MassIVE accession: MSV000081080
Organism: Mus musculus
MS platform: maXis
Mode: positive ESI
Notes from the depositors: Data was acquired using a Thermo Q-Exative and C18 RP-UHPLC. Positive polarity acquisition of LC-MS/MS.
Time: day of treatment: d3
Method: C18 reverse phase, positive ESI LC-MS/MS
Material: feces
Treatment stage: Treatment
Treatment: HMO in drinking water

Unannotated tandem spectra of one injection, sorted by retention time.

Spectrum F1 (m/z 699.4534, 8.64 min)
S, over 20%: 699.4572. M, 5 to 20%: 117.0962,174.1077,241.1081,278.8718,405.2076,572.3427,639.7554,644.0745,697.5750.

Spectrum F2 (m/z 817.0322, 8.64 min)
S, over 20%: 817.0322. M, 5 to 20%: 108.0858,110.0957,177.0156,186.1036,186.1226,371.2325,423.9228,505.3363,797.4963.

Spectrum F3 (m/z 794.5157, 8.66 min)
S, over 20%: 794.5161. M, 5 to 20%: 117.0896,463.2422,792.1678. W, up to 5%: 82.9472,176.1332,332.2092,517.9968,695.4142,766.5020.

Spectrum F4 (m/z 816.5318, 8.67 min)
S, over 20%: 816.5277. M, 5 to 20%: 163.0948,175.1335,378.6968,389.2493,489.1588,623.3611,679.4474,778.5046,788.0178.

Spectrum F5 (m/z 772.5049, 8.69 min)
S, over 20%: 772.5044. M, 5 to 20%: 226.9480,419.2284,535.3163. W, up to 5%: 87.0469,117.0940,175.1341,184.8882,447.2932,628.4130.

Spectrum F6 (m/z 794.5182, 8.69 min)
S, over 20%: 794.5176. M, 5 to 20%: 191.0916,318.1718,420.8265,438.1912,456.8456,493.2921,753.4623,766.0160,791.4772.

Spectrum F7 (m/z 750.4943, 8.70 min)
S, over 20%: 750.4885. M, 5 to 20%: 175.1410,244.0983,474.1534,722.4860,747.8249,748.1444,748.4776. W, up to 5%: 605.3655,619.2868.

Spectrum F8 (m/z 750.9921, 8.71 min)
S, over 20%: 750.9922. W, up to 5%: 99.0826,313.1980,433.2307,710.4293,721.4661,721.9923,747.1237,747.9607,749.0171.

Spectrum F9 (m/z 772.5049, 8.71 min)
S, over 20%: 772.5029. M, 5 to 20%: 108.0902,117.0935,187.1225,403.2223,420.2277,640.0789,651.3945,743.5112,744.5116.

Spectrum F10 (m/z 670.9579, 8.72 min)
S, over 20%: 670.9595. M, 5 to 20%: 117.0906,133.0889,343.2205,614.7389,615.0748,668.4064,668.7698,669.3630,669.4300.

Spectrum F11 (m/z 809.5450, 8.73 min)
S, over 20%: 809.5388. M, 5 to 20%: 90.9799,137.1054,176.1311,377.0204,379.7350,577.5159,774.0470,787.4788,807.1193.

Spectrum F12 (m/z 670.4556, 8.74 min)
S, over 20%: 670.4554. M, 5 to 20%: 389.2523. W, up to 5%: 117.0881,172.0186,233.1753,331.2051,447.2898,447.3738,667.4006,668.4036.

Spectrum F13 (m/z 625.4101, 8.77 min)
S, over 20%: 622.0303,623.0318. M, 5 to 20%: 477.9878,540.0088,625.4042. W, up to 5%: 393.9713,415.9739,455.9892,475.9938,558.0154.

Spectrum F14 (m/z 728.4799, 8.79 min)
S, over 20%: 728.4768. M, 5 to 20%: 115.0779,117.0913,158.0795,389.2526,447.2640,644.8956,691.4711,699.4691,699.9892.

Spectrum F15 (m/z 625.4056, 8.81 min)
S, over 20%: 622.0306,623.0317. M, 5 to 20%: 393.9730,413.9744,477.9907,540.0053,541.0098,558.0146,625.4017. W, up to 5%: 331.9554.

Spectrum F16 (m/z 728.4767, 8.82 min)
S, over 20%: 728.4766. M, 5 to 20%: 117.0933,371.2442,699.4766,699.9749. W, up to 5%: 148.9301,221.0059,534.8312,535.3049,623.3892.

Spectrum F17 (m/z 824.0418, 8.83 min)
S, over 20%: 824.0405. M, 5 to 20%: 99.0863,117.0928,158.9657,233.1765. W, up to 5%: 116.0801,147.1065,362.8274,421.0096,609.3726.

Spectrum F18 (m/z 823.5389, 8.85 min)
S, over 20%: 823.5411. M, 5 to 20%: 99.0824,135.0874,150.0945,157.1243,177.1136,347.1644,463.2477,695.4429,795.0264.

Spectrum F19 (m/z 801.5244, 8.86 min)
S, over 20%: 801.5244. M, 5 to 20%: 108.0859,157.1056,389.2572,799.4700. W, up to 5%: 163.0035,233.0825,291.2280,474.7745,620.6476.

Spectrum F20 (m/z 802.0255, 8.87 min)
S, over 20%: 802.0247. M, 5 to 20%: 184.8880,215.1609. W, up to 5%: 172.0886,334.9431,389.2524,487.3270,489.9637,505.3430,716.8004.

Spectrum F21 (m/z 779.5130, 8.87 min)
S, over 20%: 779.5076. M, 5 to 20%: 751.0156. W, up to 5%: 99.0823,117.0920,425.9760,722.4799,723.4706,735.5120,750.5023,777.1873.

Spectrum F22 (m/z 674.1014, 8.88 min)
S, over 20%: 131.0924,133.0863,343.2123,497.3443,641.9850,670.4506,670.9554,671.4477,672.4233,674.1028.

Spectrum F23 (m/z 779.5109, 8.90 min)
S, over 20%: 779.5104. M, 5 to 20%: 117.0927,186.1243,505.3256,738.4916,751.5011. W, up to 5%: 491.2793,534.2191,607.3657,751.0059.

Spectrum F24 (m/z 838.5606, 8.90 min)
S, over 20%: 838.5592. M, 5 to 20%: 215.1460,238.1507,354.2258,373.2350,409.2701,496.8234,505.3332,698.4495,836.8380.

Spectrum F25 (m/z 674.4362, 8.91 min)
S, over 20%: 505.3434,525.2877,670.9444,674.4335. M, 5 to 20%: 144.0744,377.0112,477.7905,531.3423,630.1268,671.4497.

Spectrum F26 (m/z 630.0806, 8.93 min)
S, over 20%: 115.0776,331.1911,389.2516,627.3906,627.7203,628.0599,630.0748. M, 5 to 20%: 203.0904,388.2599,509.3022.

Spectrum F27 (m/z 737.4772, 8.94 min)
S, over 20%: 115.0754,117.0931,175.1319,188.1004,461.2867,699.4304,699.4726,712.7757,735.5090,737.4763.

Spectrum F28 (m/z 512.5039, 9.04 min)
S, over 20%: 256.2634,257.2646,283.2646,284.2665,512.4999. M, 5 to 20%: 184.8891,228.2358,274.2709,375.1958,509.3683.

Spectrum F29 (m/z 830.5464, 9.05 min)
S, over 20%: 830.5460. M, 5 to 20%: 108.0817,117.0958,175.1322,177.1161,186.1233,188.1158,477.2581,589.4858,681.1010.

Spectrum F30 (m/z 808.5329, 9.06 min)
S, over 20%: 808.5358. M, 5 to 20%: 117.0918,346.2389,375.1950,447.2945,781.4875. W, up to 5%: 99.0809,390.2931,401.1681,665.4169.

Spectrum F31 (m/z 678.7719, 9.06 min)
S, over 20%: 433.2504,676.4583,678.7734. M, 5 to 20%: 351.2566,374.2108,403.2492,431.2646,505.3347,511.3265,656.5938.

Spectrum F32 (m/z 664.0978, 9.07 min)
S, over 20%: 117.0919,664.0992. M, 5 to 20%: 195.8111,197.1138,242.8584,313.1878,540.3555,661.4163,661.4642,662.4359.

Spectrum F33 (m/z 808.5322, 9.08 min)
S, over 20%: 808.5284. M, 5 to 20%: 739.4265,779.5276. W, up to 5%: 87.0450,117.0881,120.0808,147.0680,157.1025,175.1362,505.3701.

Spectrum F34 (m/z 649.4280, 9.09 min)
S, over 20%: 142.0867,173.0837,361.2137,391.2411,454.2751,561.3617,630.4127,647.4095,649.4244. M, 5 to 20%: 381.2390.

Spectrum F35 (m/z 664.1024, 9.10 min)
S, over 20%: 661.4144,664.0996. M, 5 to 20%: 175.1317,347.1979,411.2233,505.3466,524.3370,626.3712,662.3847,662.4844.

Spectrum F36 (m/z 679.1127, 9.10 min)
S, over 20%: 679.1110. M, 5 to 20%: 81.0731,108.0900,157.1260,343.1905,389.2524,477.2716,491.2850,542.3354,621.4042.

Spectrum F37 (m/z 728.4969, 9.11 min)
S, over 20%: 728.4959. M, 5 to 20%: 447.2966. W, up to 5%: 233.1727,313.1993,389.2538,505.3282,561.3846,563.3741,720.7448,725.4477.

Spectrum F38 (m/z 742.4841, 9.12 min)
S, over 20%: 742.4823. M, 5 to 20%: 91.0670,135.8997,391.2351,415.2740,419.2481,476.3050,621.4256,687.7933,740.4755.

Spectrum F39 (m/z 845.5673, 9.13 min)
S, over 20%: 845.5712. M, 5 to 20%: 115.0803,137.1028,157.1046,184.8875,331.2151,373.2321,505.3416,604.4131. W, up to 5%: 393.1893.

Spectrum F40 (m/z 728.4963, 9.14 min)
S, over 20%: 728.4959. W, up to 5%: 117.0908,133.0871,157.1094,175.1366,331.2097,389.2499,447.2911,505.3331,679.4590.

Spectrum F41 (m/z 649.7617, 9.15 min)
S, over 20%: 649.7601. M, 5 to 20%: 166.0935,184.8927,252.8703,349.1788,377.2052,389.2545,505.3293,506.3661,561.3674.

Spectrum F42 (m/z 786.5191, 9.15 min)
S, over 20%: 786.5229. M, 5 to 20%: 99.0804,361.2302,389.2425,563.3763,619.3656,642.1316,743.1589,757.5214,759.0101.

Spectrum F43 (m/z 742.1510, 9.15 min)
S, over 20%: 742.1571. M, 5 to 20%: 157.1248,166.0840,212.1015,345.8620,409.2760,468.7858,607.3970,683.1304,688.0999.

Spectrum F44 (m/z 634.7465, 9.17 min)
S, over 20%: 634.7449. M, 5 to 20%: 133.0863,162.9974,210.0486,361.1762,447.2756,505.3325,505.8229,512.8298,581.3539.

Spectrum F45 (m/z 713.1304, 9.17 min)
S, over 20%: 713.1249. M, 5 to 20%: 144.0762,175.1313,233.1697,389.2460,593.3735,653.4318,697.4152,711.1074,711.4333.

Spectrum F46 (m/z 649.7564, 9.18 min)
S, over 20%: 649.7532. M, 5 to 20%: 108.0852,117.0948,184.8861,235.1556,313.1957,332.2109,377.2414,418.2543,567.3320.

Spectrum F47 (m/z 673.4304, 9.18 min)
S, over 20%: 365.2110,371.2326,649.7589,655.4191,671.0933,671.4257,673.4278. M, 5 to 20%: 468.2877,572.8533,653.4052.

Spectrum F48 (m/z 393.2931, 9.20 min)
S, over 20%: 149.0219,393.2917. M, 5 to 20%: 90.9804,101.0578,121.0396,150.0271,206.1109,261.1046,281.1712,391.2007.

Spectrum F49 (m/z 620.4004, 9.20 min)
S, over 20%: 393.9662,413.9709,455.9768,475.9877,477.9837,539.9982,541.0024,558.0094,620.4006. M, 5 to 20%: 415.9677.

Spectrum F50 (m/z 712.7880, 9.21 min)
S, over 20%: 712.7886. M, 5 to 20%: 65.9142,99.0811,157.1040,166.0864,331.1982,417.2519,427.2271,651.4356,659.4464.

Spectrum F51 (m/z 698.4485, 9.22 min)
S, over 20%: 698.4485. M, 5 to 20%: 115.0784,177.1095,490.3190,491.3072,545.3574,593.3603. W, up to 5%: 87.0438,598.3730,678.7958.

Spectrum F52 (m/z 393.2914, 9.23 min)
S, over 20%: 149.0216. M, 5 to 20%: 93.0704,150.0218,185.1370,191.1081,219.9963,265.0996,391.2061,391.2736,393.2946.

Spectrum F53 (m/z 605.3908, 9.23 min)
S, over 20%: 605.3894. M, 5 to 20%: 117.0917,184.8880,255.1606,291.2128,313.1940,345.7056,375.2257,389.2314,505.3268.

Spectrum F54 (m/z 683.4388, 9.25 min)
S, over 20%: 683.4377. M, 5 to 20%: 133.0865,236.9159,319.1680,352.2189,447.2750,448.2919,451.2072,504.8192,681.4467.

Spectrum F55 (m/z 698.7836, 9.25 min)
S, over 20%: 698.7835. M, 5 to 20%: 175.1325,283.1636,319.1643,371.2313,426.2394,629.3779,644.0760,654.4083,662.3492.

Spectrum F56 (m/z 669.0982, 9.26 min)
S, over 20%: 669.0988. M, 5 to 20%: 117.0867,133.0814,387.2265,389.2439,521.3293,537.3230,565.3462,621.3995,667.3972.

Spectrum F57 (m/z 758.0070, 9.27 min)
S, over 20%: 758.0089. M, 5 to 20%: 117.0885,563.3623. W, up to 5%: 166.0894,175.1314,215.1630,389.2600,447.2798,621.4045,726.4460.

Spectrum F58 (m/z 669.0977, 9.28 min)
S, over 20%: 669.0967. M, 5 to 20%: 117.0896,194.1182,361.1811,405.2370,438.2392,541.3215,622.0136,666.4152,667.3867.

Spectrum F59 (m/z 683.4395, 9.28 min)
S, over 20%: 683.4363. M, 5 to 20%: 175.1343,233.1728,388.2251,431.2642,431.7463,539.2982,607.4001. W, up to 5%: 657.0082,681.0671.

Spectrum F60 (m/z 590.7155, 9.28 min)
S, over 20%: 590.7155. M, 5 to 20%: 211.9712,241.1789,329.2473,337.2129,410.2670,429.2839,447.2858,505.3247,588.1248.

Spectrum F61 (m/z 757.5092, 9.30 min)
S, over 20%: 757.5097. W, up to 5%: 166.0924,197.1137,233.1733,389.2457,505.3252,563.3674,621.4092,679.4500,755.4470.

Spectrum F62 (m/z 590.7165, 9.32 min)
S, over 20%: 184.8800,313.1952,590.7167. M, 5 to 20%: 75.9419,181.0088,186.9951,261.1342,284.8129,381.7357,418.2280.

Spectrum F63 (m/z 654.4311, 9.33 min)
S, over 20%: 654.4307. M, 5 to 20%: 175.1303,233.1746,302.6870,313.1925,329.1972,331.2063,360.7072,447.2865,505.3273.

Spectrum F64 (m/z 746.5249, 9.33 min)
S, over 20%: 157.1011,175.1359,186.1238,331.2076,371.2411,389.2499,447.2920,505.3315,621.4056,679.4498.

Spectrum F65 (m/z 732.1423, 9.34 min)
S, over 20%: 732.1408. M, 5 to 20%: 115.0764,278.1970,359.2040,405.2441,535.3356,593.3730,600.3651,673.1053,729.7873.

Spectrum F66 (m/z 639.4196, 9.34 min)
S, over 20%: 639.4153. M, 5 to 20%: 334.1931,446.2914,460.3006,565.3489,581.3508,621.4207,622.0629,636.7374,637.4122.

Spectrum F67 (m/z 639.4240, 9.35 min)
S, over 20%: 639.4217. M, 5 to 20%: 184.8892,483.2982,523.3054,635.9052,636.6589. W, up to 5%: 453.2800,479.2810,623.4132,637.3988.

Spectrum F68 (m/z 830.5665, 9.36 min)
S, over 20%: 830.5674. M, 5 to 20%: 117.0926,186.1279. W, up to 5%: 108.0841,115.0781,133.0898,317.1910,505.3341,810.2066,826.5504.

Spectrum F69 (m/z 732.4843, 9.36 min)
S, over 20%: 732.4826. M, 5 to 20%: 175.1354,352.2211,433.2664,447.2941,535.3294,563.8678,673.1421,697.4548,730.4807.

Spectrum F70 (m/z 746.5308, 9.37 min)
S, over 20%: 115.0774,117.0916,186.1260,387.2400,389.2509,447.2904,505.3274,621.4210,702.7913,703.4637.

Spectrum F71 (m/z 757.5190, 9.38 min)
S, over 20%: 757.5197. M, 5 to 20%: 117.0925,505.3343,703.4611,732.8132. W, up to 5%: 115.0759,177.1128,389.2499,703.1405,737.4825.

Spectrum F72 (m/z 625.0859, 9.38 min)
S, over 20%: 622.0315,623.0323. M, 5 to 20%: 413.9785,475.9951,477.9922,540.0073,541.0106,558.0161,625.0804. W, up to 5%: 455.9939.

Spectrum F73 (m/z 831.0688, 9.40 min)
S, over 20%: 831.0670. M, 5 to 20%: 233.1749,409.2702,505.3372,810.5271. W, up to 5%: 115.0769,256.0740,496.3231,535.3482,651.4259.

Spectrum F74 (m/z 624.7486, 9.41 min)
S, over 20%: 622.0316,623.0351. M, 5 to 20%: 477.9894,540.0079,624.7490. W, up to 5%: 331.9583,393.9727,415.9746,475.9945,558.0153.

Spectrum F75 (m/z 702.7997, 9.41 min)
S, over 20%: 702.7945. M, 5 to 20%: 396.2478. W, up to 5%: 117.0916,133.0866,184.8916,255.1622,407.2317,432.2704,491.3089,581.3524.

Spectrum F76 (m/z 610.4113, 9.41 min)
S, over 20%: 610.4086. M, 5 to 20%: 108.0900,117.0927,157.1217,186.1261,353.2073,410.2562,419.2552,468.3271,521.3152.

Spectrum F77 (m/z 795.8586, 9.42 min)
S, over 20%: 795.8572. M, 5 to 20%: 117.0905,175.1357,233.1727,317.1934,505.3398,563.3842,781.5446,793.5443,794.0250.

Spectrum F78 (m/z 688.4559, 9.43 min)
S, over 20%: 688.4575. M, 5 to 20%: 177.1116,490.8153. W, up to 5%: 99.0808,133.0888,389.2247,417.2640,454.2926,593.3789,685.4398.

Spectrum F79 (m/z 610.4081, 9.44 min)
S, over 20%: 610.4075. M, 5 to 20%: 89.0618,117.0910,389.2473,410.2559,439.2803. W, up to 5%: 184.8945,284.8102,401.2534,591.3761.

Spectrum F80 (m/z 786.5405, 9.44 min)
S, over 20%: 786.5399. W, up to 5%: 117.0938,144.0775,233.1847,389.2502,621.4208,679.4575,737.5004,766.1512,783.5066.

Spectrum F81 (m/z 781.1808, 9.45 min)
S, over 20%: 781.1809. M, 5 to 20%: 117.0914,157.1265,166.0889,233.1782,381.2306,447.2996,505.3309,563.3743,679.4523.

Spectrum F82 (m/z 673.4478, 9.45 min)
S, over 20%: 673.4459. M, 5 to 20%: 117.0921,419.2754,619.4124,670.7510,671.9375. W, up to 5%: 275.1475,453.2889,507.3198,564.1658.

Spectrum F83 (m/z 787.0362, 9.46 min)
S, over 20%: 787.0369. W, up to 5%: 117.0923,331.2057,389.2509,447.2946,448.3039,505.3294,621.4314,679.4506,766.8336.

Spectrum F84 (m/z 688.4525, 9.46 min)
S, over 20%: 688.4512. M, 5 to 20%: 117.0901. W, up to 5%: 115.0744,133.0854,175.1322,349.1824,353.2076,418.7506,476.2976,634.7438.

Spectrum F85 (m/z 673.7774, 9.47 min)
S, over 20%: 673.7748. M, 5 to 20%: 89.0621,133.0827,672.1766. W, up to 5%: 117.0901,405.2605,461.2832,477.2975,671.2769,671.4295.

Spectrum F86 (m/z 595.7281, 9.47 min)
S, over 20%: 595.7275. M, 5 to 20%: 89.0610,118.0944,175.1287,312.3265,313.1882,371.7364,389.2491,447.2831,525.6457.

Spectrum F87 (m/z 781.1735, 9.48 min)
S, over 20%: 781.1718. M, 5 to 20%: 117.0916,186.1220,447.2891,505.3324,506.3386,563.3688,622.4014,679.4526,727.1229.

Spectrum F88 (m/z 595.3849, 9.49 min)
S, over 20%: 595.3855. M, 5 to 20%: 99.0807,117.0926,133.0865,144.0762,175.1293,255.1479,389.2440,417.2624,447.2801.

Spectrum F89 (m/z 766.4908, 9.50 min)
S, over 20%: 766.4869. M, 5 to 20%: 108.0850,175.1293,216.1703,448.2686,549.3397,739.4666. W, up to 5%: 117.0894,707.4553,712.4592.

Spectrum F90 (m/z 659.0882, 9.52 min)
S, over 20%: 659.0863. M, 5 to 20%: 535.3339. W, up to 5%: 255.1476,389.2386,461.2638,553.3518,619.0884,621.4000,641.4309,653.5763.

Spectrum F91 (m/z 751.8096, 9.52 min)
S, over 20%: 751.8107. M, 5 to 20%: 99.0785. W, up to 5%: 133.0843,144.0726,410.2196,424.2321,614.3952,695.4367,696.4362,749.1000.

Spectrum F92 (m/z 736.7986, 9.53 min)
S, over 20%: 736.8005. M, 5 to 20%: 381.7267,734.4466. W, up to 5%: 395.2413,403.7449,418.2555,453.2754,639.3650,733.7808,735.1118.

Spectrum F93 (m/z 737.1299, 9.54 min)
S, over 20%: 737.1272. M, 5 to 20%: 521.3036. W, up to 5%: 117.0896,144.0734,173.0908,403.2271,421.2264,463.2726,688.7651,734.4415.

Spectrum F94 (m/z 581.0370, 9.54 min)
S, over 20%: 579.3323,581.0370. M, 5 to 20%: 117.0875,184.8876,184.9769,331.1959,389.2380,495.3094,549.3264,563.3567.

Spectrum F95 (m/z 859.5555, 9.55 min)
S, over 20%: 859.5590. M, 5 to 20%: 535.3179,815.1708. W, up to 5%: 175.1260,389.2371,549.3335,575.3633,709.4511,856.2202,857.0037.

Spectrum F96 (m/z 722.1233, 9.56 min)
S, over 20%: 722.1174. M, 5 to 20%: 719.4468. W, up to 5%: 133.0809,421.2326,483.7967,555.3504,565.3384,673.4362,703.0914,719.7549.

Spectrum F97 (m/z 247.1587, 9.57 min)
S, over 20%: 124.0830,148.0839. M, 5 to 20%: 84.0614,107.0570,136.0827,165.1076,177.1233,200.0609,219.0902,245.1392.

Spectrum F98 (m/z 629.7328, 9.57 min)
S, over 20%: 629.7285. M, 5 to 20%: 115.0716,177.1217,319.1647,409.2505,438.2783,447.2738,467.7882,627.8930,628.1348.

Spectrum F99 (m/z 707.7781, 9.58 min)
S, over 20%: 707.7751. M, 5 to 20%: 117.0862,658.7336. W, up to 5%: 133.0806,197.1027,410.7456,421.2246,577.3529,660.0974,665.8948.

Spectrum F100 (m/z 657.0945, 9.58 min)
S, over 20%: 89.0546,115.0738,342.2005,380.2308,447.2764,505.3144,512.8066,621.3928,653.7310,654.0662.
